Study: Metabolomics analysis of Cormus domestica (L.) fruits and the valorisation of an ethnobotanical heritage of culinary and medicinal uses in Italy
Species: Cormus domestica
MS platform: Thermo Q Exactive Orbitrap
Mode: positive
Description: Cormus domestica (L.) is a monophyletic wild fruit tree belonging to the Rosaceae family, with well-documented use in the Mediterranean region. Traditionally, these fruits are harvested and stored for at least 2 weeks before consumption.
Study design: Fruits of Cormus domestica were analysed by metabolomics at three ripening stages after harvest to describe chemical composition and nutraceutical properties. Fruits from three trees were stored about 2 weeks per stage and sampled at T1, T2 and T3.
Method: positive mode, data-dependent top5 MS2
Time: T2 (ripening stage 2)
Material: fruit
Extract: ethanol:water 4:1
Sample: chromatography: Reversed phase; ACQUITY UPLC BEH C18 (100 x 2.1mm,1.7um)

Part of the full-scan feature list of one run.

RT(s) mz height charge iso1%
531 159.065 9.7e5 - -
531 263.198 8.2e5 - -
531 487.341 8.2e5 - -
531 323.219 3.4e6 1 20
531 333.203 9.9e5 - -
532 173.985 4.7e6 - -
532 296.219 2.5e6 - -
532 527.334 1.2e6 - -
532 228.196 1.1e6 - -
533 186.185 1.6e6 - -
533 208.167 7.0e5 - -
533 302.284 6.5e5 - -
534 241.177 1.7e6 - -
534 361.198 1.4e6 - -
534 367.245 7.0e5 - -
534 256.263 6.7e5 - -
535 254.248 6.9e6 1 17
535 271.227 2.6e6 1 19
535 237.146 1.2e6 - -
535 247.167 1.1e6 - -
535 265.141 6.9e5 - -
535 257.211 1.4e6 - -
536 265.177 1.8e6 1 14
537 299.162 6.2e6 - -
537 221.117 2.1e6 - -
537 294.206 1.8e6 - -
537 191.179 1.6e6 - -
537 337.235 1.3e6 - -
537 198.185 1.2e6 - -
537 135.117 1.2e6 - -
538 283.188 7.6e5 - -
539 230.248 6.8e6 1 14
539 319.224 5.7e6 1 18
540 149.096 5.8e6 - -
540 359.240 5.2e6 - -
540 354.285 3.8e6 1 19
540 453.167 3.6e6 - -
540 297.242 3.2e6 - -
540 318.279 3.8e6 - -
540 409.256 8.3e5 - -
540 103.075 6.6e5 - -
541 338.261 2.3e6 - -
542 259.166 1.2e6 - -
542 209.153 1.1e6 - -
542 274.274 8.2e5 - -
542 269.172 7.6e5 - -
543 348.326 4.2e6 1 29
543 91.052 3.9e6 - -
543 76.074 2.9e6 - -
543 212.237 2.7e6 - -
543 191.179 1.7e6 - -
543 311.161 1.6e6 - -
543 223.205 1.3e6 - -
543 209.190 1.2e6 - -
543 153.127 1.1e6 - -
543 134.096 1.1e6 - -
543 289.180 1.1e6 - -
543 365.230 8.8e5 - -
543 241.216 8.0e5 - -
543 203.062 6.5e5 - -
543 221.190 1.1e6 - -
543 290.986 8.5e5 - -
544 241.177 5.5e6 - -
544 173.985 4.1e6 - -
544 183.135 2.3e6 - -
544 265.214 6.7e5 - -
545 141.958 2.7e6 - -
545 292.224 1.4e6 - -
545 281.172 7.1e5 - -
546 140.068 1.9e6 - -
546 425.341 1.2e6 - -
546 605.336 1.1e6 - -
547 325.198 2.9e6 1 17
547 302.284 2.4e6 - -
547 453.336 2.4e6 - -
547 272.258 2.0e6 - -
547 267.156 1.7e6 - -
547 579.327 1.1e6 - -
547 405.261 7.3e5 - -
547 338.261 2.7e6 1 23
547 327.078 9.6e5 - -
549 257.151 2.0e6 - -
549 267.193 9.0e5 - -
550 348.326 6.5e6 1 23
550 331.188 1.6e6 - -
550 337.075 7.6e5 - -
551 299.162 6.9e6 1 17
551 277.180 6.4e6 - -
551 365.136 1.6e6 - -
551 161.096 1.3e6 - -
551 163.075 7.8e5 - -
551 323.256 7.7e5 - -
551 489.357 2.4e6 - -
552 437.193 6.6e6 1 26
552 415.211 8.8e5 - -
553 267.156 2.0e6 - -
553 361.198 1.2e6 - -
553 353.230 9.4e5 - -
554 293.209 2.3e6 1 21
554 287.198 1.3e6 - -
